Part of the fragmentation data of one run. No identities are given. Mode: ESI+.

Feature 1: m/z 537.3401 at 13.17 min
mz: [83.0457, 97.0990, 151.1481, 175.1306, 190.9023, 199.0887, 282.2790, 299.3152, 311.2943, 318.7893, 381.7963, 391.2959, 427.7956, 477.2940, 489.8096, 535.2666, 535.3878, 537.3400]
h: [5, 5, 5, 5, 6, 6, 7, 7, 6, 7, 5, 5, 10, 5, 6, 11, 5, 100]

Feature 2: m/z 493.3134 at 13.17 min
mz: [151.1459, 177.1744, 191.1781, 193.0727, 218.1314, 224.0843, 275.1254, 307.9934, 320.0114, 334.7947, 426.8043, 428.3559, 433.2125, 453.3325, 479.3996, 489.8017, 490.1106, 493.3138]
h: [4, 4, 4, 4, 5, 7, 4, 4, 4, 7, 4, 4, 4, 10, 3, 10, 5, 100]

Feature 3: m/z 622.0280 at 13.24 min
mz: [149.9465, 170.0332, 210.8927, 228.9105, 245.9379, 264.2640, 269.9326, 272.9361, 331.9538, 349.9642, 477.9798, 540.0102, 541.0157, 558.0234, 604.6128, 619.4149, 620.4178, 622.0293]
h: [5, 6, 5, 5, 7, 5, 5, 4, 5, 5, 8, 11, 5, 5, 6, 9, 5, 100]

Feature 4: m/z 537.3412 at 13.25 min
mz: [119.0862, 159.1357, 161.1293, 185.0420, 214.0896, 259.1135, 265.1555, 270.8741, 282.2813, 284.2430, 284.2842, 318.7826, 344.1683, 401.0902, 487.8072, 489.7999, 535.3415, 537.3398]
h: [6, 6, 5, 5, 6, 5, 6, 5, 13, 5, 5, 6, 6, 5, 5, 5, 6, 100]

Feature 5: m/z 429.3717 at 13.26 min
mz: [86.0982, 93.0675, 135.0814, 150.0987, 152.0834, 159.0756, 163.1146, 165.0913, 166.0956, 173.1289, 176.0840, 184.0753, 191.1055, 205.1229, 247.1666, 399.2711, 427.3015, 429.3746]
h: [13, 9, 13, 14, 10, 11, 11, 55, 10, 10, 10, 16, 13, 27, 10, 10, 23, 100]

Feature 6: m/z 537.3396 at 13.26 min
mz: [116.0695, 172.8586, 233.8027, 256.2655, 269.0990, 281.2908, 282.2781, 283.2814, 299.3017, 318.7899, 352.8114, 381.8126, 489.7498, 489.8145, 521.2141, 535.1736, 535.3187, 537.3398]
h: [4, 5, 3, 4, 4, 3, 19, 8, 3, 6, 4, 4, 4, 4, 3, 4, 10, 100]

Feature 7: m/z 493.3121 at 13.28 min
mz: [135.9681, 171.0658, 193.1610, 210.1879, 215.1187, 272.8112, 286.8330, 287.7997, 300.8279, 305.8032, 318.7971, 355.2249, 381.1741, 404.1306, 427.7947, 489.7506, 489.8028, 493.3128]
h: [4, 4, 6, 4, 4, 5, 6, 4, 5, 6, 8, 5, 4, 4, 4, 5, 9, 100]

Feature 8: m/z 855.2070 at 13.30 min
mz: [184.0726, 223.0635, 224.0641, 266.9977, 281.0472, 282.0547, 286.0097, 287.0049, 299.0632, 301.0607, 355.0701, 356.0691, 357.0724, 371.0976, 372.1060, 446.1235, 851.4916, 855.2056]
h: [39, 13, 11, 18, 11, 11, 16, 12, 30, 13, 37, 40, 20, 24, 12, 18, 13, 100]

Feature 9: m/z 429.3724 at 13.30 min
mz: [119.0880, 149.0959, 165.0901, 173.1302, 175.1113, 177.0932, 181.0860, 184.0767, 191.1117, 205.1160, 227.0225, 233.1506, 322.2397, 331.2653, 373.3043, 427.2206, 427.7660, 429.3720]
h: [6, 11, 41, 5, 13, 6, 6, 12, 7, 12, 5, 6, 5, 10, 8, 6, 5, 100]

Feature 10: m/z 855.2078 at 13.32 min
mz: [86.0958, 146.9828, 184.0733, 223.0613, 225.0459, 281.0501, 285.0072, 287.0063, 299.0650, 300.0606, 355.0734, 356.0717, 357.0663, 371.1014, 431.0809, 445.1215, 446.1233, 855.2063]
h: [18, 14, 60, 16, 15, 28, 14, 15, 29, 14, 40, 34, 20, 31, 18, 16, 16, 100]

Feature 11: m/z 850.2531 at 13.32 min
mz: [167.0529, 184.0730, 207.0311, 223.0609, 225.0410, 266.9979, 285.0104, 299.0623, 305.9807, 341.0115, 355.0700, 356.0673, 359.0244, 360.0293, 371.1018, 372.1008, 445.1190, 807.9974]
h: [17, 69, 19, 29, 23, 43, 37, 59, 19, 19, 100, 29, 34, 20, 95, 32, 47, 70]

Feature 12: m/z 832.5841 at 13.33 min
mz: [86.0949, 124.9992, 146.9811, 184.0731, 185.0789, 627.5335, 649.5145, 650.5195, 651.5219, 652.5965, 773.5202, 829.5511, 832.5856]
h: [6, 8, 29, 100, 5, 8, 27, 9, 7, 4, 5, 4, 61]

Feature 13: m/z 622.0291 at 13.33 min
mz: [181.0473, 203.9867, 229.9210, 232.9267, 243.9373, 248.9156, 264.2661, 269.9326, 282.2772, 311.9470, 331.9619, 355.3741, 393.9745, 395.9697, 475.9829, 477.9896, 540.0071, 622.0279]
h: [4, 6, 5, 7, 4, 6, 13, 4, 6, 6, 7, 5, 12, 5, 5, 10, 16, 100]

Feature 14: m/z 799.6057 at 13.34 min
mz: [124.9999, 184.0733, 185.0762, 795.6163, 796.6154]
h: [5, 100, 11, 9, 8]

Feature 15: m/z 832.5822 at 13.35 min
mz: [86.0956, 124.9988, 146.9802, 184.0726, 185.0753, 341.3006, 627.5386, 649.5191, 650.5158, 651.5290, 773.5090, 829.5599, 832.5852]
h: [10, 5, 26, 100, 5, 4, 8, 22, 6, 4, 5, 4, 55]

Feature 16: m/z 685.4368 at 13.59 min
mz: [101.0719, 117.9575, 135.1167, 148.1163, 155.0152, 161.1298, 219.2140, 261.1098, 314.0753, 367.1711, 369.3579, 438.3535, 497.2710, 499.4902, 509.4250, 565.7027, 578.9601, 685.4375]
h: [11, 3, 4, 4, 3, 5, 4, 3, 3, 4, 7, 3, 4, 3, 3, 3, 3, 100]

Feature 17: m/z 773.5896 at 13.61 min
mz: [124.9975, 184.0731, 185.0768, 770.6055, 773.5887]
h: [6, 100, 6, 5, 11]

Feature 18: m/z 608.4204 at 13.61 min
mz: [79.0543, 119.0844, 123.1167, 124.0533, 131.0416, 211.1684, 236.2116, 264.2649, 313.3296, 481.1150, 562.4289, 564.9780, 574.5688, 578.7706, 605.3692, 605.5930, 606.6093, 608.4255]
h: [8, 9, 7, 10, 13, 12, 12, 13, 13, 9, 7, 8, 7, 9, 8, 8, 12, 100]

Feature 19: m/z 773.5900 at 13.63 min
mz: [86.0963, 124.9993, 184.0728, 185.0757, 769.5968, 770.6064, 771.6097, 773.5900]
h: [4, 9, 100, 17, 5, 7, 6, 15]

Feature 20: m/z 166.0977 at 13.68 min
mz: [83.0605, 84.0442, 123.0781, 124.0866, 125.0793, 126.0743, 148.0856, 149.0674, 149.0903, 166.0985]
h: [15, 11, 20, 41, 20, 31, 14, 12, 16, 100]

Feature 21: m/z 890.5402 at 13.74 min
mz: [146.9808, 184.0711, 277.9803, 301.0737, 305.9749, 306.9727, 627.5315, 649.5109, 650.5223, 651.5237, 725.5519, 774.5214, 778.5350, 832.5852, 833.5982, 834.5807, 888.5641, 890.5472]
h: [60, 33, 12, 12, 32, 15, 36, 86, 37, 11, 23, 15, 12, 53, 25, 13, 14, 100]

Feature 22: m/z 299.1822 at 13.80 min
mz: [124.0876, 125.0712, 175.0888, 184.8884, 186.0076, 214.1308, 216.1187, 253.1873, 256.2668, 266.1235, 271.1493, 271.8625, 286.0088, 299.1866]
h: [7, 7, 6, 6, 7, 4, 7, 9, 8, 6, 5, 4, 4, 100]

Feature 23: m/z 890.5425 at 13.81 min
mz: [86.0954, 146.9805, 184.0712, 305.9823, 306.9798, 308.0171, 369.1248, 542.4884, 597.4865, 628.5240, 649.5121, 650.5280, 651.5373, 773.5236, 774.5150, 775.5170, 832.5723, 890.5356]
h: [20, 60, 21, 16, 11, 9, 10, 10, 14, 12, 40, 40, 10, 26, 17, 16, 41, 100]

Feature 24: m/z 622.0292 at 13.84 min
mz: [198.9672, 213.1367, 225.9122, 250.2507, 262.2525, 263.1583, 263.2415, 289.9367, 363.2997, 371.9667, 415.9646, 540.0037, 564.4724, 602.5925, 603.5909, 619.3778, 619.4494, 622.0294]
h: [5, 5, 5, 11, 36, 5, 5, 7, 5, 7, 7, 8, 6, 16, 11, 5, 6, 100]

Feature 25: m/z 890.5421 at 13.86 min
mz: [123.0399, 146.9807, 184.0648, 184.0894, 204.8974, 429.0931, 528.3594, 621.4781, 628.5356, 649.5166, 650.5259, 773.4567, 773.5229, 774.5900, 832.5779, 832.6380, 833.5770, 890.5354]
h: [12, 24, 22, 12, 20, 12, 14, 16, 13, 62, 39, 12, 33, 13, 52, 13, 23, 100]

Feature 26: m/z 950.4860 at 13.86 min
mz: [146.9787, 184.0711, 215.0840, 272.9379, 305.9752, 338.9403, 599.5064, 600.5025, 649.5256, 650.5067, 668.4687, 723.4889, 724.4879, 773.5114, 782.5712, 783.5802, 784.5677, 832.5804]
h: [49, 56, 13, 15, 33, 12, 16, 31, 27, 22, 14, 44, 22, 16, 100, 39, 23, 24]

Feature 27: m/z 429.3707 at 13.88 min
mz: [107.0842, 124.9966, 139.0792, 160.0944, 163.1116, 164.0913, 165.0914, 175.1125, 177.1238, 191.1031, 199.0959, 205.0932, 219.1481, 269.0883, 357.1851, 382.7904, 427.3989, 429.3750]
h: [11, 26, 14, 12, 21, 11, 44, 17, 12, 14, 13, 13, 12, 13, 14, 12, 18, 100]

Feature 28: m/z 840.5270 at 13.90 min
mz: [86.0927, 124.9979, 146.9817, 179.0998, 184.0727, 343.1078, 578.5225, 599.5040, 652.5934, 653.6021, 654.6199, 723.4935, 782.5591, 783.5674, 836.5121, 836.6362, 837.6172, 840.5198]
h: [8, 10, 17, 5, 100, 5, 6, 7, 6, 9, 5, 13, 14, 11, 7, 14, 18, 19]

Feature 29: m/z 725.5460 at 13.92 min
mz: [86.0960, 98.9856, 124.9976, 146.9791, 184.0736, 185.0777, 266.2878, 357.2058, 361.2723, 362.2780, 364.2651, 365.2646, 520.5031, 542.4934, 666.4754, 685.4333, 686.4415, 725.5499]
h: [8, 5, 6, 4, 100, 5, 5, 6, 17, 8, 17, 4, 4, 10, 6, 12, 6, 29]

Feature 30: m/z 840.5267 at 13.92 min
mz: [86.0960, 124.9986, 146.9813, 184.0726, 185.0752, 419.2270, 577.5245, 599.5001, 653.6080, 723.4949, 780.5632, 782.5783, 836.6074, 837.6126, 837.6359, 838.6219, 838.6685, 840.5349]
h: [37, 6, 32, 100, 18, 7, 8, 26, 12, 10, 8, 16, 34, 14, 15, 10, 8, 27]

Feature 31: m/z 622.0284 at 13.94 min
mz: [122.0632, 164.9564, 210.0509, 224.1729, 225.9248, 267.9369, 272.9428, 310.9720, 332.9557, 453.6852, 477.9903, 540.0044, 558.0181, 602.5652, 618.5810, 620.4602, 620.5200, 622.0264]
h: [10, 12, 9, 9, 8, 14, 11, 8, 11, 9, 13, 39, 9, 9, 9, 10, 10, 100]

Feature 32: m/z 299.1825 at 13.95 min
mz: [86.1010, 109.1015, 119.9544, 141.0894, 149.0440, 175.0554, 218.9998, 230.9940, 253.0576, 253.1739, 254.0009, 256.2222, 258.1635, 276.0051, 279.2333, 282.2804, 297.3054, 299.1830]
h: [8, 6, 6, 7, 5, 5, 7, 3, 7, 27, 7, 3, 6, 5, 4, 5, 4, 100]

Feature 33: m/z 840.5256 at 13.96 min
mz: [86.0983, 146.9812, 184.0731, 577.5308, 599.4999, 599.5588, 600.4880, 666.4850, 723.4797, 724.4968, 782.5653, 783.5530, 784.6048, 836.6132, 837.5021, 837.6205, 838.6180, 840.5251]
h: [9, 21, 100, 11, 13, 5, 7, 5, 7, 7, 18, 8, 5, 20, 5, 21, 8, 13]

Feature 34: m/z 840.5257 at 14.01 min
mz: [86.0956, 124.9992, 146.9811, 184.0732, 185.0739, 464.3535, 577.5222, 578.5096, 595.4839, 599.5028, 600.5074, 723.4973, 780.5439, 782.5645, 836.6233, 837.6303, 838.5283, 840.5339]
h: [15, 7, 38, 100, 17, 7, 18, 7, 6, 19, 12, 14, 8, 17, 17, 20, 9, 38]

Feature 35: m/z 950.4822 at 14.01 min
mz: [146.9799, 184.0762, 285.0636, 577.5159, 599.4964, 600.5106, 649.5236, 650.5231, 723.4960, 778.5208, 782.5709, 783.5654, 784.5680, 832.5803, 833.6000, 834.5991, 947.4319, 948.4958]
h: [62, 39, 11, 31, 19, 27, 27, 13, 16, 15, 100, 34, 12, 22, 15, 13, 15, 14]

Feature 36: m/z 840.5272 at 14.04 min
mz: [86.0940, 146.9809, 164.9888, 184.0728, 185.0727, 577.5195, 578.5158, 599.4999, 600.5071, 723.5007, 724.4995, 782.5677, 783.5631, 836.6099, 837.5076, 837.6737, 838.6237, 840.5220]
h: [8, 41, 7, 100, 8, 7, 9, 21, 6, 11, 8, 25, 7, 15, 9, 13, 6, 44]

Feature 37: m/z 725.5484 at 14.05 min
mz: [86.0972, 124.9989, 146.9826, 184.0727, 185.0792, 337.2761, 357.2007, 359.1956, 361.2697, 362.2690, 364.2654, 365.2705, 542.4870, 543.4998, 584.5166, 685.4297, 686.4485, 725.5565]
h: [5, 13, 3, 100, 6, 5, 5, 5, 10, 5, 6, 6, 14, 4, 4, 12, 7, 22]

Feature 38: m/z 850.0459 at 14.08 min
mz: [146.9778, 180.9818, 184.0704, 207.9155, 267.0018, 299.9256, 305.9751, 450.1604, 578.5105, 591.1911, 599.5043, 757.2349, 779.5386, 782.5681, 783.5649, 807.9984, 809.0054, 848.5341]
h: [46, 21, 100, 21, 41, 22, 27, 20, 34, 23, 47, 19, 26, 64, 28, 97, 37, 31]

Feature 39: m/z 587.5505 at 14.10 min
mz: [123.1232, 133.9754, 163.0583, 166.0611, 250.9021, 299.1307, 317.1756, 347.0182, 367.2507, 368.8518, 372.9136, 415.2137, 546.3585, 562.9756, 566.9986, 584.3080, 585.3283, 587.5449]
h: [11, 8, 8, 9, 11, 13, 9, 8, 8, 8, 10, 8, 9, 8, 16, 10, 11, 100]

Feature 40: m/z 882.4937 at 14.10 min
mz: [104.1052, 124.0867, 146.9806, 183.2165, 305.9803, 306.9823, 307.9876, 441.2271, 578.5219, 626.2490, 649.5238, 707.5030, 760.5031, 766.5881, 767.5971, 829.5593, 880.4595, 882.4969]
h: [10, 8, 12, 7, 100, 11, 10, 12, 7, 9, 7, 9, 9, 14, 7, 8, 8, 40]

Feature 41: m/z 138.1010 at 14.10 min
mz: [80.9456, 93.9575, 96.8965, 98.9602, 99.0548, 120.0411, 138.1025]
h: [27, 7, 8, 12, 14, 13, 100]

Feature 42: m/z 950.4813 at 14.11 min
mz: [146.9824, 184.0721, 576.5120, 577.5141, 599.5089, 600.5057, 627.5478, 649.5267, 723.4827, 725.5117, 766.5679, 773.5069, 782.5676, 783.5765, 810.6008, 832.5869, 833.5812, 834.6793]
h: [100, 20, 12, 25, 37, 17, 14, 27, 30, 10, 12, 14, 81, 43, 13, 61, 22, 11]

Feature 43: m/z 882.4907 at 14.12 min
mz: [86.0939, 101.0717, 146.9818, 166.9409, 184.0732, 185.0771, 215.1385, 246.9115, 279.3262, 303.9824, 305.9808, 306.9826, 707.4989, 879.4622, 879.5511, 880.4574, 880.4907, 882.4914]
h: [24, 13, 12, 12, 20, 10, 12, 14, 11, 21, 100, 15, 10, 16, 11, 18, 13, 53]

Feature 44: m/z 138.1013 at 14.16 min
mz: [79.0211, 80.9479, 95.0854, 109.0661, 120.0573, 126.9681, 130.9483, 138.1020]
h: [27, 25, 13, 17, 10, 16, 13, 100]

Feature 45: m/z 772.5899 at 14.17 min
mz: [124.9990, 146.9817, 184.0733, 185.0744, 768.5923, 769.5901, 770.6064, 772.5867]
h: [10, 3, 100, 7, 4, 6, 18, 13]

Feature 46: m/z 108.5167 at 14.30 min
mz: [108.0822]
h: [100]

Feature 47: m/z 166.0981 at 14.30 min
mz: [80.9448, 83.0611, 84.0620, 123.9644, 124.0612, 124.0858, 124.1133, 125.0673, 131.8533, 136.9699, 137.0661, 147.0896, 148.0842, 149.0812, 150.0635, 166.0987]
h: [5, 16, 6, 5, 5, 63, 5, 4, 7, 10, 7, 6, 5, 16, 7, 100]

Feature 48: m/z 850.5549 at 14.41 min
mz: [146.9810, 150.0696, 184.0749, 186.1018, 186.1189, 188.0922, 188.1168, 189.1126, 190.1061, 192.1240, 577.5143, 599.4942, 686.4394, 723.4904, 782.5743, 783.5745, 784.5666, 808.0012]
h: [66, 18, 46, 23, 22, 22, 32, 56, 56, 23, 33, 26, 18, 34, 100, 34, 30, 46]

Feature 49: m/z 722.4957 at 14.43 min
mz: [383.1378, 439.2028, 495.2649, 551.3280, 663.4525, 664.4570, 685.4363, 686.4388]
h: [5, 4, 7, 5, 10, 4, 100, 33]

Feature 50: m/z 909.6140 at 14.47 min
mz: [124.0868, 125.0882, 146.9804, 148.0874, 244.2607, 245.0944, 246.1284, 246.2407, 247.1681, 248.1705, 250.1417, 526.3279, 599.5010, 685.4338, 686.4465, 778.5887, 782.5649, 783.5682]
h: [56, 6, 11, 8, 4, 5, 4, 7, 100, 12, 5, 3, 8, 6, 4, 3, 11, 12]

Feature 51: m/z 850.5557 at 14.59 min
mz: [86.0958, 146.9813, 184.0740, 185.0783, 467.2525, 577.5201, 578.5236, 599.5033, 600.5085, 723.4906, 724.4973, 725.4907, 778.5418, 782.5677, 783.5723, 784.5762, 807.9870, 850.5553]
h: [12, 61, 8, 3, 5, 19, 5, 39, 14, 17, 10, 4, 3, 100, 38, 12, 4, 38]

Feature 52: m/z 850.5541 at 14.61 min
mz: [86.0944, 146.9812, 147.9837, 184.0732, 577.5187, 578.5206, 599.5017, 600.5072, 723.4944, 724.4940, 778.5456, 782.5691, 783.5710, 784.5735, 807.9971, 846.5317, 848.5569, 850.5528]
h: [4, 60, 4, 8, 18, 6, 39, 10, 14, 7, 4, 100, 39, 12, 4, 3, 4, 37]

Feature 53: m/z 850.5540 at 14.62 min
mz: [86.0957, 146.9807, 184.0732, 184.8885, 577.5156, 578.5189, 599.4996, 600.5043, 723.4896, 724.4949, 782.5668, 783.5729, 784.5731, 786.5895, 808.0044, 809.0074, 848.5621, 850.5575]
h: [15, 59, 18, 3, 18, 11, 24, 14, 14, 9, 100, 42, 9, 4, 11, 4, 5, 37]

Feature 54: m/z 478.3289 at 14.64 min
mz: [84.9333, 86.0933, 109.0999, 118.8724, 137.0000, 163.0163, 165.8716, 184.0721, 185.8924, 202.0767, 224.9278, 244.8154, 264.0963, 285.0879, 419.2528, 429.7960, 445.0428, 478.3303]
h: [4, 11, 6, 4, 5, 17, 5, 11, 4, 4, 4, 4, 4, 4, 7, 5, 4, 100]

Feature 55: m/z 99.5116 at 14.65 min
mz: [78.9996, 83.9960, 88.0037, 97.0087, 98.0042]
h: [10, 10, 51, 100, 10]

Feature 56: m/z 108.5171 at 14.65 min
mz: [88.0025, 91.9412, 94.0100, 97.0103, 98.0124, 99.0066, 100.0123, 100.9476, 106.0143]
h: [100, 15, 16, 58, 30, 12, 14, 12, 15]

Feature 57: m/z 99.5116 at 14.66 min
mz: [78.9982, 83.9959, 88.0037, 89.0008, 97.0088, 98.0063]
h: [17, 4, 85, 14, 100, 21]

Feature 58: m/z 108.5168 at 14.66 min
mz: [78.9976, 80.9450, 83.9936, 88.0034, 91.0035, 91.9616, 97.0087, 97.9458, 98.0099, 99.9494]
h: [19, 8, 9, 35, 21, 21, 100, 10, 71, 15]

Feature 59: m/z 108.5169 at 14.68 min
mz: [87.0030, 87.0748, 88.0033, 89.0016, 90.9404, 96.0087, 97.0091, 98.0126, 105.9951]
h: [15, 4, 82, 8, 11, 21, 48, 100, 11]

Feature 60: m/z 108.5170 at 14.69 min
mz: [80.9299, 84.0005, 85.0048, 87.0059, 88.0022, 89.0043, 94.0141, 96.0312, 97.0105, 98.0117, 99.9669, 100.0107, 105.0250, 106.0142]
h: [7, 12, 11, 14, 39, 29, 19, 12, 37, 100, 5, 10, 12, 11]

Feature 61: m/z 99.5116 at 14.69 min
mz: [77.9061, 78.9980, 79.9956, 84.9964, 87.0029, 88.0039, 89.0020, 91.9860, 93.9975, 97.0087, 98.0073]
h: [4, 23, 5, 4, 5, 92, 27, 3, 4, 100, 36]

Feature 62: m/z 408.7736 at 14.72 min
mz: [124.9989, 145.9476, 152.1755, 184.0715, 190.8979, 190.9995, 196.9793, 259.0874, 291.6984, 319.1959, 335.1557, 336.1775, 337.1680, 337.2012, 339.2193, 382.7601, 389.2576, 395.7682]
h: [39, 24, 22, 100, 23, 22, 26, 27, 29, 27, 37, 32, 22, 44, 33, 24, 30, 36]

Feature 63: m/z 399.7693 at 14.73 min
mz: [109.1006, 124.9978, 163.0190, 184.0802, 242.8780, 250.9369, 281.1505, 295.1912, 313.2162, 321.2046, 331.2122, 332.2234, 337.2027, 339.2209, 340.2232, 357.2325, 397.7472, 399.7687]
h: [8, 16, 12, 13, 8, 8, 8, 13, 9, 33, 9, 8, 11, 100, 21, 27, 10, 25]

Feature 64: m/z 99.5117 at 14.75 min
mz: [78.9988, 83.9948, 84.9963, 87.0027, 87.9739, 88.0035, 93.9961, 94.0253, 96.0148, 97.0092, 98.0063]
h: [12, 5, 6, 42, 7, 90, 4, 3, 15, 100, 12]

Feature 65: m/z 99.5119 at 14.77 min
mz: [77.9982, 79.0164, 83.9960, 87.0055, 88.0028, 88.0225, 93.0022, 96.0066, 96.0334, 96.0987, 97.0091, 97.0348, 98.0036]
h: [13, 23, 9, 26, 52, 13, 12, 32, 6, 5, 100, 17, 19]

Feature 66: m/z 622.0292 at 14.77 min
mz: [229.9166, 243.9427, 245.9345, 267.9382, 285.9518, 331.9469, 353.9501, 371.9708, 393.9680, 434.9598, 475.9900, 477.9993, 514.2184, 540.0046, 547.8608, 558.0287, 596.3368, 622.0295]
h: [3, 3, 4, 3, 3, 3, 3, 3, 5, 3, 4, 3, 3, 11, 3, 6, 3, 100]

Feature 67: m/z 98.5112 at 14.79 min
mz: [76.0164, 78.0024, 79.0186, 82.9968, 87.0028, 87.0270, 88.0060, 88.0227, 90.9461, 96.0092, 97.0106]
h: [17, 13, 12, 21, 100, 12, 8, 12, 5, 59, 55]

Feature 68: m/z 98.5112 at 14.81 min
mz: [77.9976, 82.0055, 87.0033, 88.0039, 88.0213, 95.0268, 96.0089, 96.0307]
h: [15, 4, 100, 12, 8, 5, 31, 10]

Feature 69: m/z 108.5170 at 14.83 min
mz: [77.9977, 85.0068, 86.0056, 87.0032, 91.0262, 95.0107, 96.0097, 97.0077, 98.0134, 99.0116, 105.0131, 105.0281, 106.0163, 106.0331, 106.1441]
h: [20, 4, 13, 100, 6, 10, 34, 5, 5, 3, 6, 5, 6, 20, 4]

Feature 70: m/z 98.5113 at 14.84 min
mz: [77.9973, 83.9962, 87.0037, 88.0019, 89.9386, 94.0254, 95.0108, 96.0092, 96.0317, 97.0094]
h: [39, 10, 100, 20, 8, 10, 14, 87, 8, 22]

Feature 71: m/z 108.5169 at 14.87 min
mz: [77.9976, 82.9893, 87.0036, 89.0182, 93.0182, 95.0084, 96.0091, 97.0308, 105.0149]
h: [21, 3, 100, 6, 4, 3, 52, 6, 5]

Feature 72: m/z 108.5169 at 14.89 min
mz: [77.9980, 81.9375, 82.9984, 86.0067, 87.0031, 90.9009, 95.0109, 96.0085, 96.0626, 97.0278, 97.9534, 98.0138, 105.0151, 105.0417, 106.9769]
h: [25, 6, 4, 15, 100, 3, 3, 43, 3, 3, 6, 8, 6, 4, 5]

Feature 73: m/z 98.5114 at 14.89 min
mz: [77.9977, 82.9967, 86.0066, 87.0032, 88.0222, 95.0101, 96.0087, 97.0086]
h: [22, 7, 18, 86, 6, 4, 100, 5]

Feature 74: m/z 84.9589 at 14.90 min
mz: [82.4747, 83.0142, 84.9574]
h: [9, 10, 100]

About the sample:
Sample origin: Homo sapiens
MS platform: maXis 4G
Study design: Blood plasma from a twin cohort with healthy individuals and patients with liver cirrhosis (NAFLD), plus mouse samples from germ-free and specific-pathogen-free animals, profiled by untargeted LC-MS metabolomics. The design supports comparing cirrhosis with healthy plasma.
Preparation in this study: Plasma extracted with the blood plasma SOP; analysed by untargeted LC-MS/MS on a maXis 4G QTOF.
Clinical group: liver cirrhosis
Material: blood plasma
Title: Nobel twin study blood plasma
Tags: blood, serum, twins, NAFLD, Cirrhosis
